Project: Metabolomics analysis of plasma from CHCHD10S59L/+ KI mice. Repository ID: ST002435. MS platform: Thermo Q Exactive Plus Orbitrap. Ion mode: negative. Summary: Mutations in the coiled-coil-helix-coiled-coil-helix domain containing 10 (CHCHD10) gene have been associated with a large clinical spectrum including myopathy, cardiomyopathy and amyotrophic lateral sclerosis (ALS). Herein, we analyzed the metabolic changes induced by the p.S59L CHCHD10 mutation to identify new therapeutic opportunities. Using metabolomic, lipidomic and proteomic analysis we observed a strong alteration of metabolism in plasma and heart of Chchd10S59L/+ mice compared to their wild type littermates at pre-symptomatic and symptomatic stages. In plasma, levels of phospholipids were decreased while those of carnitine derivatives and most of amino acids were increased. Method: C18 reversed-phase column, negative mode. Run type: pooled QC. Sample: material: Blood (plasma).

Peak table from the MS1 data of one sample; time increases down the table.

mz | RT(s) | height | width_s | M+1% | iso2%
215.092 | 508 | 3.9e5 | 5 | - | -
175.959 | 509 | 1.8e5 | 90 | - | -
215.103 | 509 | 2.7e5 | 5 | - | -
192.928 | 509 | 2.0e5 | 200 | - | -
146.960 | 509 | 4.3e5 | 72 | - | -
215.002 | 510 | 6.9e5 | 5 | - | -
203.092 | 510 | 6.3e5 | 9 | - | -
118.926 | 510 | 2.8e5 | 2 | - | -
495.120 | 510 | 2.5e5 | 3 | - | -
237.086 | 510 | 1.8e5 | 5 | - | -
164.927 | 510 | 3.5e5 | 165 | - | -
180.972 | 510 | 3.4e5 | 41 | - | -
260.054 | 511 | 5.5e5 | 3 | 12 | -
99.925 | 511 | 1.0e6 | 108 | - | -
118.926 | 511 | 3.4e5 | 2 | - | -
231.087 | 511 | 1.5e5 | 6 | - | -
240.085 | 513 | 6.0e5 | 3 | 9 | -
245.013 | 513 | 4.3e5 | 5 | - | -
310.932 | 513 | 2.3e5 | 31 | - | -
225.113 | 513 | 1.9e5 | 3 | - | -
130.086 | 513 | 6.1e5 | 3 | 7 | -
118.926 | 513 | 3.0e5 | 2 | - | -
117.918 | 513 | 3.6e5 | 44 | - | -
426.191 | 513 | 3.2e5 | 3 | 24 | -
242.104 | 513 | 2.6e5 | 6 | 17 | -
219.030 | 513 | 2.0e5 | 7 | - | -
247.119 | 513 | 1.9e5 | 4 | - | -
248.961 | 514 | 3.2e5 | 31 | - | -
160.976 | 514 | 2.8e5 | 45 | - | -
182.082 | 514 | 2.2e5 | 4 | - | -
144.923 | 514 | 1.1e6 | 13 | - | -
240.051 | 514 | 2.4e5 | 3 | - | -
372.194 | 514 | 1.7e5 | 3 | 30 | -
242.944 | 514 | 6.7e5 | 52 | - | -
187.097 | 514 | 4.2e5 | 5 | 11 | -
102.956 | 514 | 3.9e5 | 42 | - | -
158.978 | 514 | 3.3e5 | 89 | - | -
118.926 | 514 | 2.8e5 | 1 | - | -
283.130 | 515 | 4.2e5 | 4 | 13 | -
240.124 | 515 | 2.1e5 | 4 | - | -
383.193 | 515 | 2.1e5 | 4 | 18 | -
173.925 | 516 | 2.1e5 | 184 | - | -
258.146 | 516 | 2.2e5 | 2 | - | -
288.146 | 516 | 2.8e5 | 3 | - | -
315.042 | 517 | 2.8e5 | 2 | - | -
272.054 | 517 | 1.8e5 | 2 | - | -
378.139 | 517 | 2.3e5 | 2 | - | -
113.925 | 518 | 8.3e5 | 77 | - | -
226.108 | 518 | 7.4e5 | 3 | - | -
136.891 | 518 | 4.8e5 | 3 | - | -
271.091 | 518 | 3.9e5 | 4 | - | -
504.179 | 518 | 3.2e5 | 4 | - | -
323.976 | 518 | 3.1e5 | 4 | - | -
475.160 | 518 | 2.7e5 | 5 | - | -
672.308 | 518 | 2.5e5 | 3 | - | -
324.094 | 518 | 2.0e5 | 5 | - | -
168.102 | 518 | 1.0e6 | 3 | - | -
616.276 | 518 | 5.3e5 | 3 | - | -
613.268 | 518 | 5.1e5 | 2 | 47 | -
307.010 | 518 | 4.8e5 | 3 | - | -
800.388 | 518 | 4.8e5 | 2 | - | -
117.018 | 518 | 4.5e5 | 6 | - | -
186.314 | 518 | 3.2e5 | 3 | - | -
618.272 | 518 | 2.5e5 | 2 | - | -
118.932 | 518 | 2.4e5 | 5 | - | -
82.717 | 518 | 1.7e5 | 3 | - | -
270.075 | 518 | 1.1e6 | 5 | - | -
114.933 | 518 | 9.7e5 | 33 | - | -
659.273 | 518 | 9.3e5 | 3 | - | -
165.055 | 518 | 7.2e5 | 9 | - | -
217.072 | 518 | 6.7e5 | 4 | - | -
61.987 | 518 | 6.2e5 | 4 | - | -
169.086 | 518 | 6.1e5 | 3 | - | -
302.034 | 518 | 4.6e5 | 3 | - | -
321.978 | 518 | 4.4e5 | 5 | - | -
666.291 | 518 | 4.3e5 | 3 | - | -
317.075 | 518 | 3.8e5 | 4 | - | -
312.060 | 518 | 3.6e5 | 5 | - | -
276.083 | 518 | 3.4e5 | 5 | - | -
453.176 | 518 | 3.1e5 | 4 | - | -
186.444 | 518 | 2.7e5 | 4 | - | -
441.210 | 518 | 2.4e5 | 4 | - | -
284.004 | 518 | 2.3e5 | 2 | - | -
97.065 | 518 | 2.1e5 | 5 | - | -
185.785 | 518 | 2.1e5 | 4 | - | -
429.155 | 518 | 1.8e5 | 2 | - | -
472.152 | 519 | 9.6e5 | 3 | 34 | -
319.981 | 519 | 4.4e5 | 4 | - | -
525.175 | 519 | 3.7e5 | 5 | - | -
185.913 | 519 | 3.5e5 | 2 | - | -
123.080 | 519 | 3.3e5 | 4 | - | -
135.894 | 519 | 2.5e5 | 3 | - | -
110.975 | 519 | 2.3e5 | 2 | - | -
807.405 | 519 | 1.9e5 | 2 | - | -
598.303 | 519 | 8.6e5 | 2 | 27 | -
363.063 | 519 | 7.0e5 | 5 | - | -
604.320 | 519 | 6.0e5 | 3 | 35 | -
232.119 | 519 | 3.2e5 | 4 | - | -
58.004 | 519 | 2.3e5 | 2 | - | -
317.057 | 519 | 1.6e5 | 6 | - | -
411.191 | 519 | 6.1e5 | 3 | - | -
479.178 | 519 | 3.1e5 | 2 | - | -
200.129 | 519 | 2.4e5 | 2 | - | -
518.157 | 519 | 9.8e5 | 4 | 28 | -
119.034 | 519 | 7.6e5 | 31 | - | -
118.926 | 519 | 5.6e5 | 8 | - | -
334.045 | 519 | 2.5e5 | 3 | - | -
165.019 | 519 | 1.9e5 | 3 | - | -
246.069 | 520 | 9.7e5 | 5 | - | -
326.032 | 520 | 4.7e5 | 4 | - | -
131.943 | 520 | 3.6e5 | 8 | - | -
405.144 | 520 | 2.9e5 | 2 | - | -
378.045 | 520 | 2.4e5 | 4 | - | -
338.063 | 520 | 2.0e5 | 3 | - | -
186.048 | 520 | 4.0e5 | 4 | - | -
129.018 | 520 | 2.5e5 | 10 | - | -
100.925 | 520 | 1.9e5 | 15 | - | -
205.069 | 520 | 1.9e5 | 3 | - | -
531.192 | 520 | 4.1e5 | 4 | - | -
160.040 | 520 | 3.9e5 | 4 | - | -
180.066 | 520 | 3.2e5 | 4 | - | -
271.131 | 520 | 3.0e5 | 5 | - | -
215.092 | 520 | 1.9e5 | 2 | - | -
377.042 | 520 | 1.0e6 | 6 | - | -
270.067 | 520 | 9.7e5 | 6 | - | -
132.867 | 520 | 5.0e5 | 89 | - | -
101.023 | 520 | 3.9e5 | 116 | - | -
242.997 | 520 | 3.3e5 | 5 | - | -
201.113 | 520 | 2.2e5 | 1 | - | -
308.099 | 520 | 1.7e5 | 8 | - | -
272.054 | 520 | 1.6e5 | 4 | - | -
258.992 | 521 | 4.0e5 | 7 | - | -
298.128 | 521 | 2.4e5 | 2 | - | -
300.094 | 521 | 1.6e5 | 2 | - | -
275.024 | 521 | 5.4e5 | 4 | - | -
315.042 | 521 | 4.4e5 | 2 | - | -
390.077 | 521 | 4.2e5 | 6 | - | -
134.864 | 521 | 2.6e5 | 2 | - | -
399.024 | 521 | 2.1e5 | 3 | - | -
100.932 | 521 | 1.8e5 | 2 | - | -
384.059 | 521 | 5.4e5 | 3 | 23 | -
246.038 | 521 | 1.9e5 | 4 | - | -
338.054 | 521 | 1.9e5 | 3 | - | -
452.047 | 521 | 1.5e5 | 2 | - | -
99.924 | 522 | 1.1e6 | 2 | - | -
276.092 | 522 | 2.8e5 | 4 | - | -
253.029 | 522 | 2.2e5 | 5 | - | -
309.146 | 522 | 1.6e5 | 2 | - | -
219.951 | 522 | 1.7e5 | 61 | - | -
601.197 | 523 | 8.1e5 | 3 | 61 | -
225.897 | 523 | 2.6e5 | 11 | - | -
239.903 | 523 | 2.6e5 | 53 | - | -
153.055 | 523 | 1.8e5 | 4 | - | -
227.092 | 524 | 4.6e5 | 7 | 15 | -
168.835 | 524 | 1.9e5 | 11 | - | -
170.118 | 524 | 1.8e5 | 5 | - | -
231.087 | 524 | 1.6e5 | 7 | - | -
240.124 | 524 | 7.5e5 | 4 | 13 | -
230.140 | 525 | 1.1e6 | 4 | 12 | -
248.150 | 525 | 1.1e6 | 4 | 11 | -
224.106 | 525 | 2.6e5 | 4 | - | -
220.061 | 525 | 2.4e5 | 3 | 16 | -
134.874 | 525 | 1.6e5 | 9 | - | -
128.959 | 525 | 1.6e5 | 13 | - | -
238.122 | 525 | 6.8e5 | 4 | 10 | 26
211.918 | 525 | 3.1e5 | 8 | - | -
233.931 | 525 | 1.7e5 | 53 | - | -
117.918 | 525 | 5.6e5 | 16 | - | -
132.922 | 525 | 5.4e5 | 84 | - | -
302.071 | 525 | 3.6e5 | 6 | - | -
118.926 | 525 | 3.3e5 | 3 | - | -
170.832 | 525 | 2.1e5 | 12 | - | -
215.868 | 525 | 1.6e5 | 9 | - | -
136.871 | 525 | 1.6e5 | 12 | - | -
103.919 | 525 | 5.4e5 | 24 | - | -
96.959 | 525 | 4.6e5 | 54 | - | -
177.956 | 525 | 2.7e5 | 62 | - | -
240.085 | 526 | 3.9e5 | 3 | - | -
333.120 | 526 | 3.9e5 | 4 | 14 | -
198.936 | 526 | 2.2e5 | 27 | - | -
201.889 | 526 | 1.8e5 | 7 | - | -
132.048 | 526 | 1.8e5 | 10 | - | -
196.010 | 526 | 6.7e5 | 7 | - | -
314.173 | 526 | 2.8e5 | 8 | 21 | -
300.157 | 527 | 4.2e5 | 8 | - | -
193.951 | 527 | 1.6e5 | 9 | - | -
287.114 | 527 | 2.9e5 | 4 | 17 | -
454.239 | 527 | 1.9e5 | 3 | 41 | -
180.015 | 527 | 1.6e5 | 11 | - | -
494.178 | 528 | 2.9e5 | 3 | 22 | -
266.995 | 528 | 5.2e5 | 5 | - | -
120.044 | 528 | 4.0e5 | 4 | - | -
215.092 | 528 | 1.8e5 | 5 | - | -
265.031 | 528 | 1.6e5 | 5 | - | -
197.043 | 529 | 1.1e6 | 6 | 8 | -
372.193 | 529 | 3.0e5 | 4 | 26 | -
196.134 | 529 | 2.6e5 | 3 | - | -
248.117 | 529 | 2.4e5 | 3 | - | -
116.049 | 529 | 3.4e5 | 9 | - | -
258.146 | 529 | 3.4e5 | 4 | 15 | -
313.152 | 529 | 3.1e5 | 4 | 12 | -
259.014 | 529 | 2.5e5 | 6 | - | -
232.023 | 529 | 2.0e5 | 4 | - | -
313.081 | 529 | 2.4e5 | 3 | 17 | -
315.107 | 529 | 2.0e5 | 4 | - | -
274.070 | 530 | 2.7e5 | 3 | - | -
294.096 | 530 | 2.5e5 | 4 | - | -
188.035 | 530 | 2.7e5 | 7 | - | -
201.113 | 531 | 1.1e6 | 3 | 11 | -
184.097 | 531 | 9.3e5 | 5 | 9 | -
273.008 | 531 | 6.1e5 | 8 | 11 | -
118.926 | 532 | 3.3e5 | 5 | - | -
278.107 | 532 | 1.7e5 | 5 | - | -
456.201 | 532 | 8.6e5 | 4 | - | -
227.092 | 532 | 4.6e5 | 11 | 14 | -
556.215 | 532 | 1.7e5 | 4 | - | -
124.006 | 532 | 2.3e5 | 5 | - | -
427.219 | 532 | 1.8e5 | 3 | - | -
211.097 | 532 | 1.8e5 | 5 | - | -
244.119 | 533 | 3.4e5 | 4 | - | -
474.212 | 533 | 1.9e5 | 3 | - | -
160.039 | 533 | 1.9e5 | 3 | - | -
118.926 | 533 | 3.6e5 | 3 | - | -
310.134 | 533 | 2.0e5 | 5 | - | -
241.057 | 533 | 1.9e5 | 6 | - | -
457.205 | 533 | 1.7e5 | 4 | - | -
290.010 | 534 | 2.9e5 | 6 | 10 | -
269.103 | 534 | 1.6e5 | 5 | - | -
207.066 | 534 | 5.6e5 | 6 | 13 | -
231.040 | 534 | 2.3e5 | 5 | - | -
318.005 | 534 | 9.8e5 | 6 | 15 | -
109.065 | 534 | 3.8e5 | 5 | - | -
400.083 | 534 | 3.7e5 | 4 | 22 | -
253.023 | 534 | 3.4e5 | 6 | - | -
407.100 | 534 | 2.4e5 | 4 | - | -
130.991 | 534 | 1.9e5 | 10 | - | -
393.010 | 534 | 1.8e5 | 7 | - | -
391.136 | 534 | 9.7e5 | 4 | 17 | -
211.038 | 534 | 7.2e5 | 5 | 8 | -
325.022 | 534 | 5.5e5 | 6 | 14 | -
331.039 | 534 | 5.0e5 | 6 | - | -
385.118 | 534 | 4.0e5 | 3 | 19 | -
413.118 | 534 | 3.9e5 | 4 | 21 | -
381.107 | 534 | 3.1e5 | 3 | 19 | -
404.193 | 534 | 2.1e5 | 2 | - | -
256.119 | 534 | 1.9e5 | 4 | - | -
275.008 | 534 | 1.9e5 | 5 | - | -
304.026 | 535 | 4.1e5 | 6 | - | -
129.091 | 535 | 4.0e5 | 6 | - | -
294.989 | 535 | 2.8e5 | 5 | - | -
385.992 | 535 | 2.6e5 | 6 | 27 | -
279.026 | 535 | 2.0e5 | 5 | - | -
240.085 | 535 | 5.3e5 | 4 | 11 | -
307.140 | 536 | 1.7e5 | 4 | - | -
334.982 | 536 | 1.6e5 | 7 | - | -
285.146 | 536 | 1.7e5 | 2 | - | -
118.926 | 536 | 2.9e5 | 1 | - | -
243.124 | 536 | 2.7e5 | 7 | - | -
301.130 | 536 | 1.7e5 | 13 | - | -
274.070 | 537 | 3.2e5 | 3 | 13 | -
201.076 | 537 | 2.0e5 | 9 | - | -
325.177 | 538 | 1.9e5 | 3 | - | -
299.114 | 538 | 2.1e5 | 6 | - | -
252.086 | 538 | 1.6e5 | 3 | - | -
349.177 | 539 | 1.6e5 | 3 | - | -
229.108 | 539 | 8.7e5 | 4 | 12 | -
184.097 | 539 | 7.3e5 | 4 | 11 | -
326.123 | 539 | 2.1e5 | 7 | - | -
217.108 | 540 | 6.5e5 | 4 | 11 | -
199.097 | 540 | 2.9e5 | 5 | - | -
144.923 | 540 | 1.1e6 | 11 | - | -
115.075 | 540 | 3.8e5 | 13 | - | -
239.997 | 540 | 2.4e5 | 5 | - | -
228.124 | 541 | 1.7e5 | 5 | - | -
225.074 | 541 | 2.6e5 | 5 | - | -
220.955 | 542 | 6.1e5 | 3 | - | -
118.926 | 542 | 3.1e5 | 6 | - | -
249.958 | 542 | 2.7e5 | 4 | - | -
189.016 | 542 | 7.9e5 | 3 | 12 | -
250.988 | 542 | 4.1e5 | 3 | - | -
242.140 | 542 | 5.5e5 | 4 | 14 | -
118.926 | 543 | 3.0e5 | 2 | - | -
90.932 | 543 | 2.2e5 | 52 | - | -
272.151 | 543 | 1.8e5 | 4 | - | -
451.293 | 543 | 1.6e5 | 3 | 30 | -
257.093 | 544 | 2.9e5 | 3 | 22 | -
304.188 | 544 | 1.5e5 | 3 | - | -
174.055 | 545 | 9.7e5 | 3 | 9 | -
190.050 | 545 | 7.4e5 | 4 | 14 | -
218.046 | 545 | 3.7e5 | 3 | 17 | -
130.065 | 545 | 2.0e5 | 3 | - | -
240.028 | 545 | 3.3e5 | 3 | 14 | -
259.014 | 545 | 2.7e5 | 6 | - | -
255.088 | 545 | 1.5e5 | 5 | - | -
265.031 | 546 | 1.6e5 | 6 | - | -
103.919 | 546 | 4.7e5 | 37 | - | -
445.078 | 546 | 2.0e5 | 4 | 27 | -
151.039 | 546 | 6.0e5 | 3 | 12 | -
127.075 | 546 | 7.6e5 | 4 | - | -
118.926 | 546 | 3.5e5 | 3 | - | -
239.054 | 546 | 2.3e5 | 4 | 18 | -
75.007 | 547 | 8.6e5 | 59 | - | -
383.219 | 547 | 3.3e5 | 3 | 25 | -
194.045 | 547 | 2.9e5 | 4 | - | -
254.140 | 547 | 1.6e5 | 4 | - | -
159.102 | 548 | 3.8e5 | 4 | 9 | -
281.115 | 548 | 2.5e5 | 3 | 16 | -
231.124 | 548 | 2.3e5 | 4 | - | -
145.086 | 548 | 1.9e5 | 3 | - | -
61.987 | 548 | 3.2e5 | 43 | - | -
273.008 | 548 | 1.8e5 | 7 | - | -
230.140 | 548 | 1.9e5 | 5 | - | -
261.135 | 548 | 1.6e5 | 4 | - | -
218.082 | 549 | 6.7e5 | 4 | 14 | -
118.926 | 549 | 2.9e5 | 1 | - | -
117.918 | 549 | 4.4e5 | 2 | - | -
241.119 | 549 | 2.2e5 | 4 | - | -
373.177 | 549 | 1.7e5 | 3 | - | -
119.034 | 550 | 4.6e5 | 13 | - | -
347.135 | 550 | 1.1e6 | 4 | 14 | 4
369.117 | 550 | 1.9e5 | 4 | - | -
198.113 | 550 | 7.8e5 | 3 | 12 | -
118.926 | 551 | 3.3e5 | 4 | - | -
371.219 | 551 | 6.6e5 | 3 | 17 | -
361.191 | 551 | 1.9e5 | 3 | - | -
398.230 | 551 | 4.4e5 | 3 | 19 | -
272.055 | 551 | 3.8e5 | 3 | 13 | -
212.129 | 552 | 1.8e5 | 4 | - | -
236.093 | 552 | 9.7e5 | 4 | 16 | -
465.309 | 552 | 2.9e5 | 3 | 30 | -
242.013 | 552 | 2.0e5 | 5 | - | -
160.076 | 552 | 1.9e5 | 3 | - | -
283.167 | 552 | 5.9e5 | 3 | 18 | -
310.167 | 553 | 2.2e5 | 3 | 18 | -
228.124 | 553 | 8.0e5 | 3 | 13 | -
322.128 | 553 | 2.0e5 | 3 | - | -
224.129 | 553 | 1.9e5 | 7 | - | -
183.066 | 553 | 2.4e5 | 4 | - | -
210.150 | 553 | 2.2e5 | 3 | - | -
581.339 | 553 | 1.7e5 | 3 | 38 | -
273.135 | 554 | 1.6e5 | 6 | - | -
229.108 | 555 | 5.6e5 | 4 | - | -
201.113 | 555 | 5.4e5 | 5 | 14 | -
357.204 | 555 | 4.2e5 | 5 | 20 | -
118.926 | 555 | 3.2e5 | 3 | - | -
197.082 | 555 | 1.6e5 | 4 | - | -
242.140 | 555 | 6.9e5 | 3 | 14 | -
198.150 | 555 | 3.7e5 | 3 | 14 | -
310.128 | 555 | 1.6e5 | 3 | - | -
114.933 | 556 | 6.0e5 | 23 | - | -
257.103 | 556 | 9.1e5 | 4 | 12 | -
244.119 | 556 | 1.9e5 | 4 | - | -
119.034 | 556 | 4.4e5 | 7 | - | -
493.207 | 556 | 2.0e5 | 3 | 30 | 38
227.092 | 557 | 8.5e5 | 4 | 13 | -
203.002 | 557 | 2.1e5 | 6 | - | -
179.034 | 557 | 1.6e5 | 10 | - | -
229.119 | 558 | 3.8e5 | 4 | - | -
251.102 | 558 | 2.6e5 | 4 | - | -
254.101 | 558 | 3.9e5 | 1 | - | -
118.926 | 558 | 3.2e5 | 2 | - | -
172.991 | 558 | 2.4e5 | 1 | - | -
245.103 | 558 | 4.5e5 | 5 | 14 | -
355.224 | 558 | 4.5e5 | 3 | 20 | -
307.134 | 558 | 1.7e5 | 3 | - | -
261.135 | 559 | 4.1e5 | 7 | - | -
245.151 | 560 | 2.6e5 | 4 | - | -
130.086 | 560 | 2.0e5 | 15 | - | -
118.926 | 561 | 3.2e5 | 3 | - | -
238.072 | 561 | 9.9e5 | 3 | - | -
263.091 | 561 | 9.2e5 | 4 | 15 | -
331.078 | 561 | 2.0e5 | 4 | 16 | -
417.120 | 562 | 8.7e5 | 4 | 23 | -
308.112 | 562 | 3.7e5 | 3 | - | -
248.988 | 562 | 2.4e5 | 5 | - | -
480.201 | 562 | 1.7e5 | 3 | - | -
353.209 | 562 | 7.5e5 | 3 | 19 | -
254.067 | 563 | 2.0e5 | 3 | - | -
167.034 | 563 | 1.8e5 | 5 | - | -
371.901 | 563 | 1.6e5 | 45 | - | -
239.090 | 563 | 3.6e5 | 5 | 11 | -
298.130 | 564 | 2.7e5 | 4 | - | -
173.925 | 564 | 2.3e5 | 44 | - | -
197.093 | 564 | 2.3e5 | 4 | - | -
252.124 | 565 | 1.8e5 | 3 | - | -
118.926 | 565 | 3.3e5 | 2 | - | -
306.102 | 565 | 2.5e5 | 5 | 16 | -
171.102 | 566 | 2.4e5 | 5 | - | -
283.119 | 566 | 6.8e5 | 4 | - | -
257.101 | 566 | 5.2e5 | 3 | 13 | -
175.097 | 566 | 2.1e5 | 16 | - | -
369.204 | 566 | 4.1e5 | 4 | 20 | -
156.102 | 567 | 2.7e5 | 10 | - | -
455.150 | 567 | 2.0e5 | 3 | 32 | -
487.176 | 567 | 1.9e5 | 4 | - | -
285.182 | 567 | 5.2e5 | 3 | 18 | -
373.177 | 567 | 3.6e5 | 3 | 25 | -
185.081 | 567 | 3.2e5 | 8 | - | -
259.119 | 567 | 2.5e5 | 6 | 14 | -
336.105 | 567 | 2.4e5 | 3 | - | -
